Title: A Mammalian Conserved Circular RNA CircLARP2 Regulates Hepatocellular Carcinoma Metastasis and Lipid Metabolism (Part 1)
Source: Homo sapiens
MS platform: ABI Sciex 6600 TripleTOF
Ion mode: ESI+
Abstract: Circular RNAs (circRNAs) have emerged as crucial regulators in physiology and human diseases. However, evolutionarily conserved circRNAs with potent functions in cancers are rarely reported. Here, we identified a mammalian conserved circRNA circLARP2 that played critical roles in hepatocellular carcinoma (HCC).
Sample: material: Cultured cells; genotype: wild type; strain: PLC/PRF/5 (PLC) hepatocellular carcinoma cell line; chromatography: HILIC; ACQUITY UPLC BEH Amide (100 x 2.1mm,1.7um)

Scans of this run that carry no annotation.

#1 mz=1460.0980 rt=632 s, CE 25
m/z 86.0968: 2
m/z 124.9996: 1
m/z 184.0728: 100
m/z 308.0654: 2
m/z 760.5832: 25
m/z 884.5842: 1

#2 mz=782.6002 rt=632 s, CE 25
m/z 81.0701: 2
m/z 83.0858: 2
m/z 86.0967: 32
m/z 95.0857: 3
m/z 109.1011: 2
m/z 146.9814: 100
m/z 184.0728: 91
m/z 185.0765: 5
m/z 186.0772: 2
m/z 265.2519: 2
m/z 467.2530: 4
m/z 577.5173: 35
m/z 599.4995: 81
m/z 723.4915: 53

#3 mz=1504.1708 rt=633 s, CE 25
m/z 86.0968: 3
m/z 104.1071: 1
m/z 124.9996: 1
m/z 184.0728: 100
m/z 185.0763: 2
m/z 198.0885: 2
m/z 744.5877: 13
m/z 760.5834: 7
m/z 761.5870: 1
m/z 1504.1639: 4

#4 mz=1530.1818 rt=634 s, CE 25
m/z 86.0967: 4
m/z 124.9996: 1
m/z 184.0727: 100
m/z 185.0763: 5
m/z 198.0883: 2
m/z 744.5875: 2
m/z 760.5829: 6
m/z 761.5856: 3
m/z 762.5892: 1
m/z 768.5895: 1
m/z 769.5915: 2
m/z 770.6019: 8
m/z 786.5967: 1
m/z 1530.1754: 3

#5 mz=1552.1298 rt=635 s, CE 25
m/z 86.0967: 3
m/z 124.9997: 1
m/z 184.0727: 100
m/z 185.0763: 3
m/z 186.0772: 2
m/z 760.5826: 22
m/z 761.5854: 2

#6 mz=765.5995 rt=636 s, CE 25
m/z 86.0968: 6
m/z 87.1000: 3
m/z 124.9998: 2
m/z 184.0728: 100
m/z 185.0764: 54
m/z 186.0773: 72
m/z 187.0807: 24
m/z 188.0820: 8
m/z 386.2755: 2
m/z 387.2799: 2
m/z 388.2811: 1
m/z 580.5330: 2
m/z 624.5419: 1
m/z 765.5981: 10

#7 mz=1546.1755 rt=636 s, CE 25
m/z 86.0967: 3
m/z 104.1071: 1
m/z 124.9997: 1
m/z 184.0727: 100
m/z 198.0885: 2
m/z 760.5831: 13
m/z 786.5984: 13
m/z 1546.1753: 4

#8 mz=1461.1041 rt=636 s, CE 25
m/z 86.0967: 2
m/z 104.1071: 3
m/z 124.9996: 1
m/z 184.0728: 100
m/z 185.0765: 7
m/z 308.0649: 12
m/z 760.5836: 13
m/z 761.5858: 13
m/z 884.5760: 4

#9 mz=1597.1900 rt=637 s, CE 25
m/z 86.0967: 4
m/z 124.9997: 2
m/z 184.0727: 100
m/z 185.0763: 6
m/z 198.0884: 2
m/z 760.5838: 2
m/z 761.5861: 2
m/z 786.5983: 4
m/z 787.6021: 4
m/z 810.5986: 4
m/z 811.6016: 4
m/z 836.6143: 2
m/z 837.6175: 2
m/z 1597.1940: 3

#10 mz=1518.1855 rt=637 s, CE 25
m/z 86.0967: 3
m/z 104.1071: 1
m/z 124.9998: 1
m/z 184.0728: 100
m/z 185.0764: 3
m/z 198.0885: 2
m/z 732.5876: 10
m/z 786.5986: 6
m/z 1518.1765: 3

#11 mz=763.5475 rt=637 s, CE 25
m/z 86.0968: 4
m/z 87.1000: 1
m/z 124.9997: 2
m/z 184.0728: 100
m/z 185.0764: 37
m/z 186.0774: 27
m/z 187.0807: 4
m/z 385.2723: 1
m/z 386.2760: 2

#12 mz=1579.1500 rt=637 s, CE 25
m/z 86.0968: 3
m/z 124.9997: 1
m/z 184.0728: 100
m/z 185.0764: 7
m/z 786.5986: 13
m/z 787.6024: 12

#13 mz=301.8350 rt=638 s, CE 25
m/z 101.0904: 51
m/z 203.1797: 67
m/z 267.1945: 100
m/z 284.9165: 57

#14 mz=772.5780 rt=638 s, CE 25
m/z 86.0968: 3
m/z 124.9998: 2
m/z 184.0729: 100
m/z 185.0765: 13
m/z 186.0775: 5

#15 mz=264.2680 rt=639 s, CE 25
m/z 82.0656: 1
m/z 264.2678: 100

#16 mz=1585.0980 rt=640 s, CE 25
m/z 86.0968: 7
m/z 184.0729: 100
m/z 185.0765: 9
m/z 198.0886: 6
m/z 504.3438: 7
m/z 505.3475: 3
m/z 651.5331: 61
m/z 652.5366: 58
m/z 653.5411: 5
m/z 786.5999: 4
m/z 787.6022: 4
m/z 798.6104: 4
m/z 799.6085: 3
m/z 808.5793: 3

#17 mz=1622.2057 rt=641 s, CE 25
m/z 86.0968: 4
m/z 104.1072: 1
m/z 124.9998: 2
m/z 184.0728: 100
m/z 198.0886: 2
m/z 786.5989: 10
m/z 836.6147: 10
m/z 1622.2053: 2

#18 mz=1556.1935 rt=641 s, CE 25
m/z 86.0968: 4
m/z 104.1072: 1
m/z 124.9998: 1
m/z 184.0728: 100
m/z 185.0764: 3
m/z 198.0886: 2
m/z 760.5835: 1
m/z 770.6036: 11
m/z 786.5988: 6
m/z 796.6182: 2
m/z 1556.1952: 3

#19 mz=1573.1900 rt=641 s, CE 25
m/z 86.0968: 4
m/z 104.1072: 1
m/z 124.9997: 2
m/z 184.0728: 100
m/z 185.0765: 6
m/z 198.0885: 2
m/z 786.5988: 12
m/z 787.6025: 12
m/z 1573.1942: 4

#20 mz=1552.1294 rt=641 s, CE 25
m/z 86.0968: 3
m/z 124.9997: 1
m/z 184.0728: 100
m/z 185.0764: 4
m/z 186.0774: 2
m/z 760.5835: 21
m/z 761.5853: 1

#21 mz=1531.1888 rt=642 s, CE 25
m/z 86.0968: 4
m/z 184.0729: 100
m/z 185.0765: 7
m/z 198.0884: 2
m/z 652.5374: 1
m/z 744.5884: 3
m/z 745.5921: 3
m/z 760.5842: 2
m/z 761.5865: 2
m/z 770.6035: 4
m/z 771.6072: 4
m/z 786.5992: 2
m/z 787.6027: 2
m/z 1531.1832: 3

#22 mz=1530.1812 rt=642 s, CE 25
m/z 86.0967: 3
m/z 104.1071: 1
m/z 124.9998: 1
m/z 184.0728: 100
m/z 185.0765: 2
m/z 198.0886: 2
m/z 651.5333: 2
m/z 744.5882: 6
m/z 760.5837: 4
m/z 770.6031: 6
m/z 786.5992: 4
m/z 787.6037: 1
m/z 1530.1803: 3

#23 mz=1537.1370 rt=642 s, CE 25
m/z 86.0967: 3
m/z 124.9998: 1
m/z 184.0728: 100
m/z 185.0764: 11
m/z 186.0774: 3
m/z 748.5837: 1
m/z 749.5856: 3
m/z 750.5906: 3
m/z 760.5833: 2
m/z 761.5848: 1
m/z 786.5991: 7
m/z 787.6024: 8
m/z 788.6050: 3
m/z 789.6077: 1

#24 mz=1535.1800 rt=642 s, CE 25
m/z 86.0968: 4
m/z 104.1071: 1
m/z 124.9997: 1
m/z 184.0727: 100
m/z 185.0764: 7
m/z 198.0885: 2
m/z 748.5834: 6
m/z 749.5869: 6
m/z 786.5985: 6
m/z 787.6025: 7
m/z 1535.1777: 5

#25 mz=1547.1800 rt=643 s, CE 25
m/z 86.0968: 4
m/z 104.1072: 1
m/z 124.9997: 1
m/z 184.0728: 100
m/z 185.0765: 6
m/z 198.0886: 2
m/z 760.5838: 7
m/z 761.5866: 7
m/z 786.5988: 7
m/z 787.6025: 7
m/z 1547.1792: 5

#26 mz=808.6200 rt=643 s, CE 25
m/z 81.0702: 2
m/z 86.0968: 28
m/z 95.0857: 3
m/z 109.1011: 2
m/z 135.1165: 2
m/z 146.9814: 100
m/z 184.0729: 74
m/z 265.2529: 4
m/z 467.2523: 6
m/z 504.3448: 2
m/z 603.5333: 33
m/z 625.5153: 98
m/z 626.5185: 2
m/z 749.5075: 63

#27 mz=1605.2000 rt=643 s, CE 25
m/z 86.0968: 4
m/z 104.1072: 1
m/z 124.9997: 2
m/z 184.0728: 100
m/z 185.0764: 6
m/z 198.0885: 2
m/z 786.5988: 6
m/z 787.6024: 5
m/z 818.6039: 5
m/z 819.6074: 6
m/z 1605.1986: 2

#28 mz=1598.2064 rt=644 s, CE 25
m/z 86.0968: 4
m/z 124.9997: 2
m/z 146.9814: 2
m/z 184.0728: 100
m/z 185.0764: 3
m/z 198.0885: 2
m/z 625.5152: 2
m/z 749.5073: 1
m/z 786.5986: 8
m/z 787.6031: 1
m/z 808.5807: 3
m/z 811.6011: 1
m/z 812.6137: 8
m/z 1598.2035: 3

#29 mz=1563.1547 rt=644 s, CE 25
m/z 86.0968: 4
m/z 124.9997: 1
m/z 146.9815: 1
m/z 184.0729: 100
m/z 185.0764: 8
m/z 186.0771: 1
m/z 198.0883: 1
m/z 504.3444: 1
m/z 786.5983: 10
m/z 787.6022: 9

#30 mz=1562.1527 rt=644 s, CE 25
m/z 86.0968: 4
m/z 124.9997: 1
m/z 184.0728: 100
m/z 185.0764: 5
m/z 186.0772: 1
m/z 198.0885: 1
m/z 774.5988: 1
m/z 775.6022: 2
m/z 776.6057: 1
m/z 786.5988: 13
m/z 787.6026: 2
m/z 788.6063: 1

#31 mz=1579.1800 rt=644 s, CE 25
m/z 86.0968: 4
m/z 104.1072: 1
m/z 124.9997: 2
m/z 184.0728: 100
m/z 185.0764: 6
m/z 198.0885: 2
m/z 760.5835: 6
m/z 761.5865: 5
m/z 786.5982: 2
m/z 787.6028: 2
m/z 818.6038: 5
m/z 819.6072: 6
m/z 1579.1813: 3

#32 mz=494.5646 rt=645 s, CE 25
m/z 104.1073: 1
m/z 184.0731: 1
m/z 383.1392: 1
m/z 439.2022: 2
m/z 494.5643: 100

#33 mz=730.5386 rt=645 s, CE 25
m/z 86.0968: 3
m/z 124.9997: 1
m/z 184.0728: 100
m/z 313.2727: 2
m/z 589.5175: 8

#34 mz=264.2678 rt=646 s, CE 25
m/z 82.0655: 1
m/z 264.2679: 100

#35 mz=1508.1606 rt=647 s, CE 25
m/z 86.0968: 3
m/z 104.1071: 1
m/z 124.9997: 1
m/z 184.0728: 100
m/z 198.0886: 2
m/z 577.5180: 2
m/z 748.5834: 12
m/z 760.5834: 12
m/z 1508.1593: 5

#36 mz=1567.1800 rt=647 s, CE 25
m/z 86.0968: 4
m/z 104.1071: 1
m/z 124.9997: 2
m/z 184.0728: 100
m/z 185.0764: 6
m/z 198.0885: 2
m/z 748.5837: 6
m/z 749.5886: 5
m/z 818.6038: 6
m/z 819.6073: 6
m/z 1567.1854: 3

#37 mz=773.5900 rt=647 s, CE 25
m/z 86.0967: 3
m/z 120.9661: 1
m/z 124.9998: 1
m/z 164.0079: 2
m/z 184.0728: 100
m/z 185.0764: 15
m/z 186.0774: 4
m/z 604.5375: 1
m/z 632.5079: 2
m/z 730.4838: 4
m/z 773.5951: 6

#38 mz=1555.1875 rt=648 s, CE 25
m/z 86.0968: 4
m/z 124.9998: 1
m/z 184.0728: 100
m/z 185.0764: 6
m/z 198.0885: 2
m/z 760.5839: 1
m/z 761.5867: 1
m/z 768.5884: 4
m/z 769.5917: 4
m/z 786.5986: 5
m/z 787.6024: 5
m/z 794.6053: 1
m/z 795.6082: 1
m/z 1555.1821: 3

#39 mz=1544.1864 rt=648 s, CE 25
m/z 86.0967: 4
m/z 104.1071: 1
m/z 124.9997: 1
m/z 184.0727: 100
m/z 185.0763: 3
m/z 198.0885: 2
m/z 732.5859: 1
m/z 758.6026: 6
m/z 786.5984: 5
m/z 796.6163: 2
m/z 1544.1874: 3

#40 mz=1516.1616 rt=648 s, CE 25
m/z 86.0967: 4
m/z 104.1072: 1
m/z 124.9996: 1
m/z 184.0728: 100
m/z 198.0884: 2
m/z 363.2882: 1
m/z 730.5726: 1
m/z 748.5838: 7
m/z 756.5886: 2
m/z 760.5829: 2
m/z 768.5883: 7
m/z 786.5983: 2
m/z 1516.1637: 4

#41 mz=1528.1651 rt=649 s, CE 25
m/z 86.0967: 4
m/z 104.1072: 1
m/z 124.9998: 1
m/z 184.0728: 100
m/z 198.0884: 2
m/z 760.5834: 11
m/z 768.5884: 10
m/z 809.5851: 1
m/z 810.5917: 1
m/z 1528.1663: 3

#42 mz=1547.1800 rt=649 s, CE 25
m/z 86.0967: 4
m/z 104.1071: 1
m/z 124.9997: 2
m/z 184.0727: 100
m/z 185.0763: 7
m/z 198.0885: 2
m/z 760.5836: 6
m/z 761.5865: 6
m/z 786.5986: 6
m/z 787.6024: 6
m/z 1547.1786: 4

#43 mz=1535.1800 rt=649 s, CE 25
m/z 86.0967: 4
m/z 124.9997: 1
m/z 184.0726: 100
m/z 185.0763: 7
m/z 198.0885: 2
m/z 748.5834: 4
m/z 749.5876: 4
m/z 760.5836: 2
m/z 761.5864: 2
m/z 774.5986: 2
m/z 775.6019: 2
m/z 786.5984: 4
m/z 787.6022: 4
m/z 1535.1786: 4

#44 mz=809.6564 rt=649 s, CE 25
m/z 86.0968: 7
m/z 124.9997: 2
m/z 146.9814: 12
m/z 184.0728: 100
m/z 185.0764: 4
m/z 604.5366: 4
m/z 625.5143: 2
m/z 626.5182: 13
m/z 750.5106: 8

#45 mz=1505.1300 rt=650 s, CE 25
m/z 86.0967: 2
m/z 124.9999: 1
m/z 184.0728: 100
m/z 185.0764: 7
m/z 718.5715: 2
m/z 719.5767: 2
m/z 760.5820: 1
m/z 786.5987: 11
m/z 787.6023: 12

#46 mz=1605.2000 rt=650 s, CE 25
m/z 86.0968: 4
m/z 104.1071: 1
m/z 124.9997: 2
m/z 184.0728: 100
m/z 185.0764: 6
m/z 198.0885: 2
m/z 786.5987: 6
m/z 787.6025: 5
m/z 818.6041: 6
m/z 819.6071: 6
m/z 1605.1993: 2

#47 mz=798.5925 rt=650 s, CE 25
m/z 86.0968: 4
m/z 124.9998: 2
m/z 184.0728: 100
m/z 185.0764: 14
m/z 186.0774: 6

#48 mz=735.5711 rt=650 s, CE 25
m/z 86.0967: 3
m/z 124.9998: 2
m/z 184.0728: 100
m/z 185.0764: 17
m/z 186.0775: 4
m/z 735.5717: 5

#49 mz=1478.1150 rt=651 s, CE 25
m/z 86.0968: 2
m/z 124.9998: 1
m/z 184.0728: 100
m/z 718.5726: 2
m/z 760.5833: 24

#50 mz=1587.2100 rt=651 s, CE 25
m/z 86.0968: 4
m/z 104.1072: 1
m/z 124.9998: 1
m/z 184.0729: 100
m/z 185.0765: 7
m/z 198.0885: 2
m/z 774.5989: 5
m/z 775.6024: 5
m/z 812.6142: 5
m/z 813.6175: 5
m/z 819.6073: 1
m/z 1587.2090: 4

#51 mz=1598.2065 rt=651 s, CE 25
m/z 86.0968: 4
m/z 104.1071: 1
m/z 124.9998: 1
m/z 184.0728: 100
m/z 198.0885: 2
m/z 786.5986: 10
m/z 812.6142: 10
m/z 1598.2070: 3

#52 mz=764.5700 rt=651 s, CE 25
m/z 81.0702: 1
m/z 86.0968: 3
m/z 91.0543: 1
m/z 95.0858: 1
m/z 102.1279: 100
m/z 184.0729: 79
m/z 185.0766: 12
m/z 186.0776: 14
m/z 187.0807: 3
m/z 361.2706: 2
m/z 364.2586: 2
m/z 378.2746: 2
m/z 387.2887: 8
m/z 401.3039: 9

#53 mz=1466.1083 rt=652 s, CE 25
m/z 86.0968: 2
m/z 164.0078: 2
m/z 184.0728: 100
m/z 385.2724: 1
m/z 577.5178: 5
m/z 578.5219: 3
m/z 579.5240: 3
m/z 580.5289: 1
m/z 604.5363: 3
m/z 605.5384: 3
m/z 606.5433: 2
m/z 718.5740: 1
m/z 740.5181: 3
m/z 748.5856: 23

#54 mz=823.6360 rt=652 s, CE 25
m/z 86.0968: 4
m/z 124.9996: 2
m/z 184.0728: 100
m/z 185.0764: 18
m/z 186.0774: 6
m/z 823.6346: 6

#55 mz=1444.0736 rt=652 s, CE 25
m/z 81.0702: 3
m/z 95.0858: 4
m/z 97.1013: 2
m/z 109.1013: 2
m/z 239.2364: 2
m/z 265.2521: 2
m/z 279.2676: 2
m/z 337.2734: 2
m/z 339.2886: 3
m/z 363.2884: 45
m/z 364.2598: 15
m/z 577.5173: 100
m/z 585.5231: 5
m/z 726.5424: 3

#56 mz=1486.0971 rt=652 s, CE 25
m/z 81.0703: 3
m/z 95.0857: 4
m/z 109.1013: 2
m/z 164.0079: 4
m/z 184.0728: 65
m/z 203.1793: 3
m/z 265.2517: 2
m/z 339.2887: 2
m/z 341.3043: 26
m/z 577.5173: 100
m/z 578.5214: 3
m/z 627.5329: 98
m/z 760.5845: 4
m/z 768.5828: 12

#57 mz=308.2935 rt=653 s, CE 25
m/z 308.2937: 100

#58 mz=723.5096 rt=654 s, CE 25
m/z 133.1008: 9
m/z 146.9816: 9
m/z 184.0730: 12
m/z 185.0763: 6
m/z 439.2025: 14
m/z 495.2647: 99
m/z 551.3273: 100
m/z 580.5257: 5
m/z 582.5296: 8
m/z 599.4970: 5
m/z 603.5353: 7
m/z 607.3898: 89
m/z 625.5145: 12
m/z 663.4518: 42

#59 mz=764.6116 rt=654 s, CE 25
m/z 102.1278: 100
m/z 184.0729: 22
m/z 185.0764: 3
m/z 186.0774: 4
m/z 378.2765: 2
m/z 387.2882: 5
m/z 764.6113: 2

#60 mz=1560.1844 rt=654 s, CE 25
m/z 86.0967: 4
m/z 104.1071: 1
m/z 124.9997: 1
m/z 184.0727: 100
m/z 198.0884: 2
m/z 774.5987: 12
m/z 786.5984: 12
m/z 1560.1917: 4
